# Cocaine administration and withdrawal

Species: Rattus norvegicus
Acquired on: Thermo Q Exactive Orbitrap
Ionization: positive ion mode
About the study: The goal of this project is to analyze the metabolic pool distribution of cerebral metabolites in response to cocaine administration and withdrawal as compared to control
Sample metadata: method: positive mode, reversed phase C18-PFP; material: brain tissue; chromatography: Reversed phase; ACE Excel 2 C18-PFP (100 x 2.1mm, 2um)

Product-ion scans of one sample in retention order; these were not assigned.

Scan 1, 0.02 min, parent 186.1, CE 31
#1 77.1 61
#2 95.1 97
#3 104.1 104
#4 110.1 285
#5 111.2 41
#6 120.1 159
#7 123.1 226
#8 126.1 34
#9 139.2 136
#10 140.2 46
#11 142.9 185
#12 149.1 58
#13 151.2 124
#14 157.1 141
#15 167.1 636
#16 168.2 400
#17 169.1 980
#18 170.0 999

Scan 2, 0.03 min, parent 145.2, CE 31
#1 85.1 735
#2 86.2 47
#3 98.2 40
#4 99.1 211
#5 102.0 33
#6 103.2 55
#7 127.0 999

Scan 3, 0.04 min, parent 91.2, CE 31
#1 73.2 999

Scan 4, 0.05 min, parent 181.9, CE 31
#1 133.1 481
#2 134.2 999
#3 135.1 432
#4 136.1 64
#5 153.2 31
#6 154.1 64
#7 162.1 42
#8 163.2 142
#9 164.1 189
#10 165.1 39

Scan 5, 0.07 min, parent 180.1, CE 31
#1 105.2 33
#2 132.3 60
#3 133.2 617
#4 134.1 851
#5 135.2 227
#6 145.1 44
#7 151.0 100
#8 152.1 163
#9 161.3 149
#10 162.1 397
#11 163.1 999

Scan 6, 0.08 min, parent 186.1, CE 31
#1 77.1 72
#2 95.1 99
#3 104.1 121
#4 110.2 256
#5 111.2 52
#6 120.1 136
#7 123.1 208
#8 139.1 95
#9 140.2 56
#10 142.9 174
#11 149.3 44
#12 151.1 132
#13 157.1 124
#14 158.2 46
#15 167.1 532
#16 168.3 307
#17 169.1 877
#18 170.1 999

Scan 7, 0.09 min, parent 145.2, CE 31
#1 85.1 773
#2 86.1 46
#3 98.2 38
#4 99.1 207
#5 102.0 39
#6 103.2 46
#7 127.0 999

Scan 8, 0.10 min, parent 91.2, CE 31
#1 73.1 999

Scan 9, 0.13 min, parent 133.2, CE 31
#1 73.1 626
#2 86.1 396
#3 87.1 97
#4 89.0 39
#5 97.1 67
#6 101.2 999
#7 105.2 59
#8 114.2 69
#9 115.1 164

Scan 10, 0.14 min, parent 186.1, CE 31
#1 77.1 64
#2 95.0 77
#3 104.2 89
#4 110.1 273
#5 111.1 40
#6 120.0 119
#7 123.2 186
#8 139.1 108
#9 140.1 49
#10 142.9 189
#11 149.2 57
#12 151.0 116
#13 157.2 109
#14 158.2 43
#15 167.1 608
#16 168.3 348
#17 169.1 774
#18 170.1 999

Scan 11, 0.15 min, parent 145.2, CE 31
#1 85.1 769
#2 86.1 53
#3 98.2 42
#4 99.1 178
#5 102.0 33
#6 103.2 53
#7 127.1 999

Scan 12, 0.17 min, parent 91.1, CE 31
#1 73.1 999

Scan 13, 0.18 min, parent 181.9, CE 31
#1 133.2 451
#2 134.1 999
#3 135.1 388
#4 136.1 69
#5 153.1 38
#6 154.1 49
#7 162.0 49
#8 163.2 163
#9 164.1 188

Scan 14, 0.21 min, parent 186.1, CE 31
#1 77.2 56
#2 95.1 95
#3 104.1 119
#4 110.1 266
#5 111.1 39
#6 120.0 127
#7 123.1 202
#8 139.2 87
#9 140.2 45
#10 142.9 165
#11 149.1 45
#12 151.1 105
#13 153.1 37
#14 157.1 114
#15 167.1 535
#16 168.5 563
#17 169.2 660
#18 170.0 999

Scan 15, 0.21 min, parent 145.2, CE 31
#1 85.1 773
#2 86.2 55
#3 98.2 40
#4 99.1 183
#5 102.0 39
#6 103.1 53
#7 127.0 999

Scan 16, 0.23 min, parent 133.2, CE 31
#1 73.1 635
#2 86.1 571
#3 87.1 72
#4 97.1 64
#5 101.2 999
#6 105.1 80
#7 114.1 87
#8 115.1 141

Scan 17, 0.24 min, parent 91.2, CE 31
#1 73.1 999

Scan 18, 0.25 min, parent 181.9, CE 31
#1 133.1 494
#2 134.1 999
#3 135.1 414
#4 136.2 70
#5 153.2 42
#6 154.2 64
#7 162.1 46
#8 163.2 135
#9 164.0 194
#10 165.0 35

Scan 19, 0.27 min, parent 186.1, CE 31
#1 77.1 63
#2 95.1 83
#3 104.1 117
#4 110.1 246
#5 111.2 41
#6 120.0 147
#7 123.2 180
#8 139.1 79
#9 140.1 39
#10 142.9 190
#11 149.1 36
#12 151.2 120
#13 157.1 90
#14 158.2 34
#15 167.1 478
#16 168.3 286
#17 169.0 828
#18 170.1 999

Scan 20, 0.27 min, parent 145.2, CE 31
#1 85.1 814
#2 86.1 54
#3 98.2 41
#4 99.1 211
#5 102.1 38
#6 103.1 50
#7 126.3 60
#8 127.1 999

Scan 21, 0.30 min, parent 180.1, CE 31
#1 105.1 51
#2 132.1 46
#3 133.2 509
#4 134.1 632
#5 135.1 156
#6 137.1 35
#7 138.2 34
#8 145.1 43
#9 147.1 37
#10 151.0 117
#11 152.2 188
#12 161.2 177
#13 162.1 485
#14 163.2 999

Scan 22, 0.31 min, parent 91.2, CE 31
#1 63.2 45
#2 73.1 999
#3 75.1 34

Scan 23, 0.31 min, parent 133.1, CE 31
#1 73.1 702
#2 86.2 613
#3 87.1 91
#4 97.1 62
#5 101.1 999
#6 105.1 69
#7 114.1 76
#8 115.1 170

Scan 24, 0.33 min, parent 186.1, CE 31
#1 77.1 58
#2 95.1 88
#3 104.1 98
#4 110.1 318
#5 111.1 45
#6 120.1 119
#7 123.1 227
#8 139.1 127
#9 140.2 72
#10 143.0 180
#11 149.2 63
#12 151.2 126
#13 157.1 133
#14 158.2 41
#15 167.1 600
#16 168.3 342
#17 169.0 999
#18 170.0 884

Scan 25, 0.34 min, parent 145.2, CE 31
#1 85.1 633
#2 86.1 43
#3 99.2 216
#4 103.2 43
#5 127.0 999

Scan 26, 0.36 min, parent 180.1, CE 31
#1 105.1 43
#2 121.2 35
#3 123.2 39
#4 132.1 68
#5 133.1 484
#6 134.1 649
#7 135.2 149
#8 138.1 30
#9 145.1 40
#10 147.0 50
#11 151.0 145
#12 152.0 158
#13 161.2 190
#14 162.1 401
#15 163.1 999

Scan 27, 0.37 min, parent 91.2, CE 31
#1 73.1 999

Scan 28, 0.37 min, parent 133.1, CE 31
#1 73.1 618
#2 86.1 610
#3 87.1 88
#4 89.0 50
#5 97.1 80
#6 101.1 999
#7 104.1 30
#8 105.2 58
#9 114.1 96
#10 115.1 164

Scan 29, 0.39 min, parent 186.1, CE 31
#1 77.1 70
#2 95.1 107
#3 104.1 99
#4 110.1 265
#5 111.1 47
#6 120.1 128
#7 123.1 232
#8 139.1 113
#9 140.2 57
#10 142.9 207
#11 149.1 67
#12 151.2 138
#13 157.1 117
#14 158.2 55
#15 167.1 593
#16 168.3 336
#17 169.0 992
#18 170.0 999

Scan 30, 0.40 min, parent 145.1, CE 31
#1 85.1 969
#2 86.2 59
#3 98.2 44
#4 99.2 174
#5 103.2 59
#6 127.0 999

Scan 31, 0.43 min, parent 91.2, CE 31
#1 72.3 93
#2 73.1 999

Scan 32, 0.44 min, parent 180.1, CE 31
#1 105.1 37
#2 123.2 37
#3 132.2 39
#4 133.1 579
#5 134.1 832
#6 135.2 223
#7 138.3 34
#8 145.0 32
#9 151.0 91
#10 152.2 159
#11 153.2 45
#12 161.2 185
#13 162.1 288
#14 163.1 999

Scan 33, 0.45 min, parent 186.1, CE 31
#1 77.2 55
#2 95.1 90
#3 104.0 94
#4 110.1 342
#5 111.1 43
#6 120.1 129
#7 123.2 212
#8 125.2 44
#9 139.1 103
#10 140.2 51
#11 143.0 205
#12 149.1 55
#13 151.1 125
#14 157.1 125
#15 167.1 635
#16 168.3 337
#17 169.0 940
#18 170.0 999

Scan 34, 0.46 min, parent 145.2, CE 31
#1 85.1 954
#2 86.1 64
#3 98.2 33
#4 99.1 180
#5 103.1 56
#6 127.0 999

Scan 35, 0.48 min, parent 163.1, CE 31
#1 89.1 287
#2 101.1 60
#3 105.1 43
#4 107.1 999
#5 117.1 132
#6 118.0 106
#7 119.0 50
#8 121.1 43
#9 131.0 69
#10 132.0 414
#11 134.0 256
#12 135.1 52
#13 144.1 45
#14 145.1 204
#15 146.0 106
#16 147.2 43

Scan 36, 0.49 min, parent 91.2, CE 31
#1 73.1 999
#2 75.1 50

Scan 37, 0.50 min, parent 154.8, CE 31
#1 93.1 282
#2 95.1 162
#3 97.2 51
#4 99.2 51
#5 108.2 61
#6 109.1 432
#7 110.1 154
#8 111.2 77
#9 112.1 39
#10 113.1 85
#11 121.1 55
#12 122.1 353
#13 123.1 144
#14 126.2 91
#15 127.1 87
#16 136.0 421
#17 137.1 999
#18 145.7 83

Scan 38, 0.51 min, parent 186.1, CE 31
#1 77.1 78
#2 95.0 104
#3 104.1 114
#4 110.1 310
#5 111.1 49
#6 120.1 140
#7 123.2 196
#8 139.1 113
#9 140.1 58
#10 142.9 208
#11 149.1 49
#12 151.1 104
#13 157.2 145
#14 158.1 53
#15 167.1 608
#16 168.3 321
#17 169.1 880
#18 170.0 999

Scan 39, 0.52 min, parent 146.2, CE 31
#1 72.1 496
#2 75.2 264
#3 112.1 132
#4 127.1 31
#5 129.1 999

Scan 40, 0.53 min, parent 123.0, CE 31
#1 57.2 188
#2 67.3 126
#3 79.0 77
#4 81.2 999
#5 94.5 48
#6 95.2 319
#7 104.2 33
#8 123.1 58

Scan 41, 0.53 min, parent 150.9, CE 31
#1 93.2 47
#2 107.1 414
#3 109.2 103
#4 123.1 164
#5 126.7 52
#6 132.1 139
#7 133.1 999

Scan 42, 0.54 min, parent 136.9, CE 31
#1 81.1 71
#2 91.1 144
#3 93.0 417
#4 94.3 50
#5 95.2 206
#6 103.2 74
#7 104.1 114
#8 105.1 43
#9 107.0 75
#10 108.1 194
#11 109.1 303
#12 116.0 38
#13 117.0 53
#14 118.0 999
#15 119.0 504
#16 137.1 91

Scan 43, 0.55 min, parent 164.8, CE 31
#1 107.1 63
#2 108.2 65
#3 117.1 33
#4 118.0 302
#5 119.0 45
#6 120.1 40
#7 121.2 145
#8 123.2 70
#9 131.9 999
#10 133.0 149
#11 134.0 511
#12 136.0 112
#13 137.2 138
#14 145.9 623
#15 147.1 700
#16 148.1 47
#17 150.0 66
#18 164.9 123

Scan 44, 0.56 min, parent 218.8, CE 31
#1 200.9 999
#2 218.8 66

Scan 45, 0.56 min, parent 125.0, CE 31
#1 81.1 66
#2 82.3 61
#3 85.2 76
#4 93.1 33
#5 97.1 145
#6 98.2 55
#7 101.5 42
#8 103.1 45
#9 107.0 63
#10 115.2 999

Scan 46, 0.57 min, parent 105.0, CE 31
#1 87.1 999

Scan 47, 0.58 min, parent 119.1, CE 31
#1 101.1 999

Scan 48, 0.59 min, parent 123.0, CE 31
#1 57.2 115
#2 67.1 129
#3 79.2 334
#4 81.1 773
#5 93.0 64
#6 94.3 167
#7 95.2 405
#8 99.5 78
#9 103.1 48
#10 104.3 220
#11 105.1 358
#12 105.9 31
#13 108.3 25
#14 123.0 999

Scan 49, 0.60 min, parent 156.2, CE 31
#1 110.1 999
#2 111.1 33

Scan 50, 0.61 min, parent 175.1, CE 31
#1 60.1 489
#2 70.1 53
#3 112.1 43
#4 114.1 36
#5 116.1 525
#6 130.1 390
#7 157.2 782
#8 158.1 999

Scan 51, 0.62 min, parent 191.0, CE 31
#1 123.1 999

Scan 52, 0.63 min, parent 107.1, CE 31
#1 60.2 536
#2 75.5 55
#3 79.2 215
#4 88.3 105
#5 92.1 51
#6 107.0 999

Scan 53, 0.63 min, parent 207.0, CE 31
#1 123.0 999
#2 147.0 79

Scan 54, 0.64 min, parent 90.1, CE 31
#1 72.1 999

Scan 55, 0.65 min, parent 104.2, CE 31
#1 58.0 34
#2 60.1 999
#3 87.2 72
#4 104.3 352

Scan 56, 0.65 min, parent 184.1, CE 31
#1 60.2 117
#2 86.1 999
#3 87.2 45
#4 125.1 261
#5 166.1 33

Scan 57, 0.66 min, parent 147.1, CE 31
#1 130.1 999

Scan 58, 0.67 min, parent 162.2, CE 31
#1 60.1 860
#2 61.2 35
#3 85.1 62
#4 102.1 231
#5 103.1 999
#6 104.1 53

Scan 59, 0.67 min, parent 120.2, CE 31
#1 74.1 958
#2 102.1 999

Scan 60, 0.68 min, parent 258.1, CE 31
#1 104.1 999

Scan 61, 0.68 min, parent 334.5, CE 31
#1 99.0 56
#2 145.1 37
#3 163.0 60
#4 172.2 52
#5 173.0 189
#6 243.1 63
#7 261.0 999

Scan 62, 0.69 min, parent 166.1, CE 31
#1 56.2 67
#2 74.1 359
#3 75.1 999
#4 102.1 35
#5 131.1 70
#6 147.9 65
#7 149.0 744

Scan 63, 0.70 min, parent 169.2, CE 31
#1 56.1 64
#2 74.1 400
#3 77.1 161
#4 78.1 999
#5 102.1 34
#6 123.1 30
#7 134.1 61
#8 151.1 266
#9 152.1 809

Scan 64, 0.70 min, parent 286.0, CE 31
#1 268.0 999

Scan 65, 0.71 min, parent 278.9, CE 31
#1 204.8 36
#2 225.1 35
#3 243.1 242
#4 261.0 999

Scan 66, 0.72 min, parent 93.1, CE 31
#1 57.1 77
#2 75.2 999

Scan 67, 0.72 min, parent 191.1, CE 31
#1 75.2 62
#2 93.1 999
#3 99.0 105

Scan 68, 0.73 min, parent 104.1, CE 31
#1 58.1 591
#2 86.1 999

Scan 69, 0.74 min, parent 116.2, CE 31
#1 70.1 999

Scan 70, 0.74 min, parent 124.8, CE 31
#1 57.1 214
#2 58.2 50
#3 67.0 111
#4 68.0 268
#5 69.1 364
#6 79.1 175
#7 81.2 577
#8 82.1 464
#9 83.0 167
#10 84.2 67
#11 95.2 92
#12 96.2 537
#13 97.2 909
#14 99.2 50
#15 106.1 521
#16 107.0 999
#17 108.0 60
#18 125.0 112

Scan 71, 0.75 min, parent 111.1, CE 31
#1 68.0 140
#2 69.2 828
#3 81.1 359
#4 82.1 351
#5 83.1 999

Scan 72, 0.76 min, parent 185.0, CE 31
#1 75.2 50
#2 86.1 122
#3 93.1 999
#4 110.1 69
#5 125.0 36
#6 139.1 50
#7 167.1 125

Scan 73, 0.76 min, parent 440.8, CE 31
#1 163.2 35
#2 223.2 76
#3 261.0 659
#4 278.8 523
#5 321.4 38
#6 324.4 47
#7 325.1 379
#8 341.8 500
#9 342.9 135
#10 387.0 50
#11 422.2 114
#12 422.9 999

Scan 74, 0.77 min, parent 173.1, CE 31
#1 99.0 999
